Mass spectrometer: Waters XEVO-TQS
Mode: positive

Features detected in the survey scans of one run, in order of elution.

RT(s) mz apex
707 230.558 7.9e5
707 505.972 7.2e5
707 489.779 6.5e5
707 492.403 6.5e5
707 359.273 6.1e5
710 492.915 1.3e6
710 358.441 1.1e6
710 466.737 1.0e6
710 527.670 8.5e5
710 514.741 6.7e5
710 385.707 5.3e5
710 432.431 5.0e5
710 456.753 4.9e5
713 429.678 1.2e6
713 230.622 1.0e6
713 490.291 7.3e5
713 423.150 5.7e5
713 395.948 5.3e5
713 191.067 3.9e5
716 422.254 1.6e6
716 407.853 9.8e5
716 230.814 9.5e5
716 430.318 9.2e5
716 230.686 7.7e5
716 505.588 7.2e5
716 501.556 6.0e5
716 496.500 4.9e5
719 421.742 1.7e6
719 505.716 1.4e6
719 422.318 1.3e6
719 500.468 1.0e6
719 395.500 8.3e5
719 527.862 8.2e5
719 489.971 5.7e5
723 395.692 1.3e6
723 166.937 7.1e5
723 490.163 7.1e5
723 467.185 7.0e5
723 422.766 6.6e5
723 490.099 5.6e5
723 461.041 4.2e5
726 118.357 1.5e6
726 396.268 1.2e6
726 432.751 6.1e5
726 432.367 5.4e5
729 118.037 2.5e6
729 166.809 1.3e6
729 489.715 8.7e5
729 148.952 7.9e5
729 493.555 7.0e5
729 467.057 6.8e5
729 432.879 5.9e5
729 430.958 5.6e5
732 493.171 1.6e6
732 423.086 1.2e6
732 500.660 1.1e6
732 501.044 1.1e6
732 421.422 9.4e5
732 507.765 7.3e5
732 563.769 6.6e5
732 509.877 6.3e5
732 422.382 6.2e5
732 230.430 6.2e5
732 436.911 5.6e5
732 167.129 5.0e5
732 507.381 4.4e5
732 437.039 4.3e5
732 494.772 3.7e5
732 359.977 3.2e5
735 421.678 1.9e6
735 395.308 1.7e6
735 493.812 5.3e5
735 514.869 5.0e5
735 148.504 5.0e5
738 452.080 1.1e6
738 358.569 8.4e5
738 505.652 7.1e5
738 430.254 6.5e5
738 278.946 5.5e5
738 436.527 3.7e5
742 358.953 1.6e6
742 395.116 1.4e6
742 465.521 1.1e6
742 148.696 1.0e6
742 269.090 1.0e6
742 358.889 8.3e5
745 394.540 1.6e6
745 564.153 1.3e6
745 563.897 1.3e6
745 422.574 1.1e6
745 490.675 9.9e5
745 358.633 8.8e5
745 537.207 6.6e5
745 528.566 5.7e5
745 489.651 4.4e5
748 490.035 1.1e6
748 394.412 8.9e5
748 149.208 8.7e5
748 489.843 6.9e5
748 489.779 6.2e5
